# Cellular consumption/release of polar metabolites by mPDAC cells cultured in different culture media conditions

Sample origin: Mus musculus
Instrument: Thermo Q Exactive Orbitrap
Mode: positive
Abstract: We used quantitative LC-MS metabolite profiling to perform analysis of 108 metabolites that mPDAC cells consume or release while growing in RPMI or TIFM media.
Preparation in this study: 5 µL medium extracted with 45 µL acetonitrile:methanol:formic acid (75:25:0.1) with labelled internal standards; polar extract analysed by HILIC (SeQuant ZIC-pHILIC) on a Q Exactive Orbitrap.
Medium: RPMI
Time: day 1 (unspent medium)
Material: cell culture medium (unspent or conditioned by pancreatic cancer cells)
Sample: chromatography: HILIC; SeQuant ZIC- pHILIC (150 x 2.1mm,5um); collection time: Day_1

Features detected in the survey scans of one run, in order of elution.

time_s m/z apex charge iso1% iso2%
416 170.060 2.8e5 - - -
416 138.049 2.4e5 - - -
416 228.036 1.9e5 - - -
416 409.188 1.8e5 - - -
416 332.186 1.3e5 - - -
416 416.186 1.2e5 - - -
416 192.089 9.7e4 - - -
416 154.072 8.4e4 - - -
416 146.713 8.0e4 - - -
416 121.900 6.5e4 - - -
416 94.340 6.0e4 - - -
416 76.076 5.8e4 - - -
417 159.092 5.5e5 - - -
417 216.135 2.9e5 - - -
417 133.027 2.0e5 - - -
417 130.066 1.8e5 - - -
417 206.095 1.6e5 - - -
417 198.088 1.4e5 - - -
417 335.070 1.3e5 - - -
417 482.406 1.3e5 - - -
417 160.076 9.3e4 - - -
417 117.058 8.6e4 - - -
417 469.806 7.9e4 - - -
419 150.074 2.3e5 - - -
419 199.108 2.1e5 - - -
419 150.032 1.3e5 - - -
419 174.113 9.3e4 - - -
419 201.160 8.5e4 - - -
419 161.165 7.9e4 - - -
419 188.081 7.8e4 - - -
419 171.138 6.1e4 - - -
419 174.132 6.0e4 - - -
420 206.115 2.0e5 - - -
420 159.565 1.8e5 - - -
420 310.238 1.0e5 - - -
420 208.128 8.7e4 - - -
420 170.118 7.3e4 - - -
420 424.009 7.2e4 - - -
420 341.067 7.1e4 - - -
420 468.390 6.6e4 - - -
420 193.095 5.5e4 - - -
420 116.004 5.3e4 - - -
420 74.233 5.1e4 - - -
420 85.221 4.7e4 - - -
421 90.092 2.9e5 - - -
421 143.073 1.1e5 - - -
421 150.079 1.0e5 - - -
421 354.337 1.0e5 - - -
421 131.082 8.9e4 - - -
421 294.444 6.7e4 - - -
421 154.087 6.3e4 - - -
421 200.129 6.0e4 - - -
421 316.177 6.0e4 - - -
422 138.055 5.8e5 - - -
422 438.380 1.2e5 - - -
422 383.218 1.1e5 - - -
422 138.067 9.3e4 - - -
422 279.160 9.0e4 - - -
422 183.113 8.1e4 - - -
422 340.349 6.8e4 - - -
422 145.084 6.0e4 - - -
422 280.178 5.8e4 - - -
422 192.139 5.6e4 - - -
422 250.202 4.1e4 - - -
423 212.128 7.3e4 - - -
423 264.160 6.4e4 - - -
423 227.139 5.6e4 - - -
423 179.031 5.0e4 - - -
425 118.123 2.7e5 - - -
425 113.108 1.3e5 - - -
425 212.170 6.8e4 - - -
425 408.369 5.5e4 - - -
425 212.150 5.5e4 - - -
425 171.942 5.4e4 - - -
425 215.103 5.3e4 - - -
425 84.045 4.7e4 - - -
426 242.159 8.3e4 - - -
426 224.325 4.8e4 - - -
426 111.737 4.7e4 - - -
426 437.017 4.1e4 - - -
427 147.077 1.8e5 - - -
427 183.161 1.0e5 - - -
427 246.171 5.1e4 - - -
427 600.851 4.9e4 - - -
427 236.073 4.2e4 - - -
428 205.084 4.4e5 - - -
428 155.155 1.6e5 - - -
428 355.103 1.3e5 - - -
428 306.182 1.2e5 - - -
428 147.081 6.7e4 - - -
428 283.166 5.6e4 - - -
428 144.102 5.4e4 - - -
428 227.066 5.4e4 - - -
428 134.118 4.5e4 - - -
429 184.145 6.5e4 - - -
429 198.076 6.3e4 - - -
429 424.004 6.2e4 - - -
429 283.148 4.5e4 - - -
431 152.094 9.6e4 - - -
431 134.064 9.1e4 - - -
431 174.014 6.8e4 - - -
432 244.119 4.4e5 - - -
432 174.097 1.3e5 - - -
432 102.128 1.2e5 - - -
432 132.098 8.0e4 - - -
432 194.103 7.2e4 - - -
432 294.207 5.9e4 - - -
432 190.082 5.8e4 - - -
432 253.124 5.4e4 - - -
432 247.167 5.4e4 - - -
433 171.077 5.5e5 - - -
433 216.124 4.4e5 - - -
433 302.122 2.5e5 1 12 -
433 244.093 1.8e5 - - -
433 234.134 1.7e5 - - -
433 161.066 1.1e5 - - -
433 70.034 9.0e4 - - -
433 152.032 7.8e4 - - -
433 231.125 7.1e4 - - -
433 264.110 6.8e4 - - -
433 193.059 6.6e4 - - -
433 323.161 6.5e4 - - -
433 344.229 5.9e4 - - -
433 186.113 5.7e4 - - -
433 235.081 5.5e4 - - -
433 186.124 4.1e4 - - -
434 176.094 5.0e5 - - -
434 168.077 3.9e5 - - -
434 166.054 2.0e5 - - -
434 349.140 1.7e5 1 22 -
434 104.067 8.0e4 - - -
434 229.098 5.3e4 - - -
434 463.943 5.0e4 - - -
435 245.122 5.8e4 - - -
435 157.049 5.5e4 - - -
435 250.178 5.2e4 - - -
435 112.051 4.2e4 - - -
437 264.167 1.5e5 - - -
437 212.113 7.2e4 - - -
437 210.113 6.2e4 - - -
437 456.208 5.4e4 - - -
437 384.113 4.8e4 - - -
438 229.123 1.9e5 - - -
438 159.567 8.8e4 - - -
438 212.105 8.8e4 - - -
438 334.191 6.9e4 - - -
438 245.195 5.1e4 - - -
438 149.060 5.1e4 - - -
438 213.143 4.9e4 - - -
438 365.207 4.5e4 - - -
438 163.039 4.4e4 - - -
439 129.076 4.2e5 - - -
439 164.094 3.8e5 - - -
439 269.071 1.2e5 - - -
439 166.094 7.4e4 - - -
439 289.161 5.9e4 - - -
439 424.364 5.6e4 - - -
439 243.075 4.4e4 - - -
439 168.066 4.0e4 - - -
440 260.114 4.7e5 - - -
440 296.157 4.6e5 - - -
440 116.072 1.6e5 - - -
440 146.083 1.3e5 - - -
440 167.101 1.2e5 - - -
440 191.093 1.1e5 - - -
440 167.113 9.5e4 - - -
440 267.167 9.0e4 - - -
440 200.103 7.6e4 - - -
440 192.160 7.4e4 - - -
440 317.208 7.4e4 - - -
440 170.082 7.2e4 - - -
440 142.117 5.9e4 - - -
440 219.077 5.5e4 - - -
440 352.322 5.0e4 - - -
440 237.124 4.2e4 - - -
440 106.046 4.2e4 - - -
441 196.111 6.0e5 - - -
441 189.087 4.9e5 - - -
441 218.093 3.2e5 - - -
441 268.151 1.1e5 - - -
441 377.085 7.9e4 - - -
441 179.126 4.9e4 - - -
443 211.069 2.0e5 - - -
443 138.095 1.9e5 - - -
443 167.013 6.2e4 - - -
443 168.946 6.0e4 - - -
443 146.118 6.0e4 - - -
443 405.200 5.4e4 - - -
443 175.108 5.1e4 - - -
443 226.083 4.8e4 - - -
443 104.076 4.7e4 - - -
443 182.048 4.5e4 - - -
443 284.197 4.3e4 - - -
443 391.961 4.3e4 - - -
444 223.150 1.0e5 - - -
444 190.099 4.7e4 - - -
444 186.149 4.5e4 - - -
445 161.074 2.2e5 - - -
445 326.124 1.4e5 - - -
445 209.114 1.2e5 - - -
445 301.172 9.5e4 - - -
445 186.161 5.7e4 - - -
445 156.139 4.7e4 - - -
445 204.098 4.3e4 - - -
446 128.954 3.9e5 - - -
446 152.102 2.4e5 - - -
447 302.276 8.5e4 - - -
447 237.088 8.4e4 - - -
447 134.091 5.7e4 - - -
447 146.093 5.6e4 - - -
447 171.105 5.6e4 - - -
447 162.113 5.3e4 - - -
447 179.049 5.0e4 - - -
447 268.105 4.3e4 - - -
449 184.072 4.9e5 1 8 -
449 136.043 3.1e5 - - -
449 179.056 1.5e5 - - -
449 162.097 8.7e4 - - -
449 302.148 7.7e4 - - -
449 163.076 4.0e4 - - -
450 137.083 1.4e5 - - -
450 190.093 1.0e5 - - -
450 228.098 5.8e4 - - -
450 238.156 4.2e4 - - -
451 172.097 1.1e5 - - -
451 316.190 7.5e4 - - -
451 198.124 6.2e4 - - -
451 181.100 5.8e4 - - -
451 234.918 5.6e4 - - -
451 90.055 5.4e4 - - -
451 171.138 4.3e4 - - -
452 104.075 9.5e4 - - -
452 142.087 7.1e4 - - -
452 105.068 5.5e4 - - -
452 123.041 4.1e4 - - -
453 283.073 2.5e5 - - -
453 157.061 5.1e4 - - -
453 263.087 4.5e4 - - -
455 236.145 1.3e5 - - -
455 182.132 7.1e4 - - -
455 346.195 6.9e4 - - -
455 340.349 6.3e4 - - -
455 286.153 4.7e4 - - -
456 129.103 5.6e5 - - -
456 160.097 2.8e5 - - -
456 243.080 2.7e5 - - -
456 378.170 1.7e5 - - -
456 148.118 1.5e5 - - -
456 578.868 5.2e4 - - -
456 452.395 4.6e4 - - -
457 118.082 5.6e5 - - -
457 264.156 4.3e5 - - -
457 170.093 4.2e5 - - -
457 130.087 2.6e5 - - -
457 247.149 1.7e5 - - -
457 262.095 9.6e4 - - -
457 335.077 9.0e4 - - -
457 118.053 7.3e4 - - -
457 180.045 7.2e4 - - -
457 246.134 6.2e4 - - -
457 203.103 4.8e4 - - -
458 158.154 4.3e5 - - -
458 118.097 2.4e5 - - -
458 118.079 1.9e5 - - -
458 118.101 1.9e5 - - -
458 411.286 1.4e5 - - -
458 177.116 8.5e4 - - -
458 178.108 6.9e4 - - -
458 89.217 5.6e4 - - -
458 75.114 5.1e4 - - -
458 102.889 4.2e4 - - -
459 214.100 2.7e5 1 24 -
459 160.117 2.7e5 - - -
459 455.422 2.4e5 - - -
459 76.094 2.3e5 - - -
459 195.135 1.6e5 - - -
459 164.130 1.5e5 - - -
459 265.102 1.5e5 - - -
459 356.372 1.3e5 - - -
459 469.805 8.2e4 - - -
459 100.076 7.8e4 - - -
459 82.048 6.7e4 - - -
461 356.219 5.8e5 1 27 -
461 122.100 1.6e5 - - -
461 662.498 1.4e5 - - -
461 360.199 1.2e5 - - -
461 243.120 1.2e5 - - -
461 170.129 1.0e5 - - -
461 149.024 9.8e4 - - -
461 616.177 9.5e4 - - -
461 96.081 9.1e4 - - -
461 197.556 7.6e4 - - -
461 271.417 7.3e4 - - -
461 98.072 6.6e4 - - -
461 399.892 5.6e4 - - -
462 300.244 2.1e5 - - -
462 212.106 2.1e5 - - -
462 159.624 1.3e5 - - -
462 168.069 1.3e5 - - -
462 294.448 1.3e5 - - -
462 662.517 1.3e5 - - -
462 100.112 1.2e5 - - -
462 136.097 9.9e4 - - -
462 680.480 9.6e4 - - -
462 411.561 9.4e4 - - -
462 228.124 9.3e4 - - -
462 256.781 9.0e4 - - -
462 125.108 7.6e4 - - -
462 115.123 7.6e4 - - -
462 130.864 6.7e4 - - -
462 150.226 5.9e4 - - -
462 85.216 5.4e4 - - -
462 84.081 4.7e4 - - -
463 118.099 5.4e5 - - -
463 118.073 4.4e5 - - -
463 278.168 3.5e5 - - -
463 118.092 3.2e5 - - -
463 278.078 2.6e5 - - -
463 250.115 2.0e5 - - -
463 382.098 2.0e5 - - -
463 315.159 1.9e5 - - -
463 267.146 1.6e5 - - -
463 278.153 1.5e5 - - -
463 85.215 1.1e5 - - -
463 70.064 1.1e5 - - -
463 161.097 1.0e5 - - -
463 174.088 8.3e4 - - -
463 144.041 8.1e4 - - -
463 93.019 8.0e4 - - -
463 158.611 7.6e4 - - -
463 72.699 7.2e4 - - -
463 121.251 6.5e4 - - -
463 119.328 6.3e4 - - -
463 176.483 6.1e4 - - -
463 74.852 6.0e4 - - -
463 71.804 4.5e4 - - -
464 159.563 2.8e5 - - -
464 162.051 2.5e5 - - -
464 118.120 1.4e5 - - -
464 224.129 1.4e5 - - -
464 273.101 1.2e5 - - -
464 287.220 1.1e5 - - -
464 199.145 1.0e5 - - -
464 301.152 9.4e4 - - -
464 167.082 8.7e4 - - -
464 119.329 8.7e4 - - -
464 437.022 8.6e4 - - -
464 109.809 8.5e4 - - -
464 232.648 8.5e4 - - -
464 92.482 7.7e4 - - -
464 165.625 7.4e4 - - -
464 94.785 7.2e4 - - -
464 268.015 7.2e4 - - -
464 201.665 6.6e4 - - -
464 152.033 6.3e4 - - -
465 214.108 4.2e5 - - -
465 304.121 2.7e5 - - -
465 196.064 2.1e5 - - -
465 356.101 1.5e5 - - -
465 335.116 1.4e5 - - -
465 202.043 1.3e5 - - -
465 322.088 1.3e5 - - -
465 168.123 9.8e4 - - -
465 189.149 9.7e4 - - -
465 88.810 8.7e4 - - -
465 109.254 8.5e4 - - -
465 179.950 7.5e4 - - -
465 86.420 7.5e4 - - -
465 130.061 7.1e4 - - -
465 85.206 6.9e4 - - -
465 129.529 6.6e4 - - -
465 113.241 6.6e4 - - -
465 97.534 5.9e4 - - -
465 80.151 5.5e4 - - -
465 145.986 5.5e4 - - -
465 75.486 5.4e4 - - -
467 204.107 1.6e5 - - -
467 163.108 1.2e5 - - -
467 523.455 1.0e5 - - -
467 262.144 9.6e4 - - -
467 188.501 9.3e4 - - -
467 341.018 8.7e4 - - -
467 360.174 8.5e4 - - -
467 118.067 8.1e4 - - -
467 256.784 7.5e4 - - -
467 74.615 7.3e4 - - -
468 152.102 3.4e5 - - -
468 128.071 2.2e5 - - -
468 246.243 8.8e4 - - -
468 283.123 8.0e4 - - -
468 123.056 8.0e4 - - -
470 132.067 2.8e5 - - -
470 216.124 2.3e5 - - -
470 197.054 1.2e5 - - -
470 103.087 9.8e4 - - -
470 76.076 7.5e4 - - -
471 175.072 3.3e5 - - -
471 267.159 1.3e5 - - -
471 213.124 7.9e4 - - -
471 310.238 7.6e4 - - -
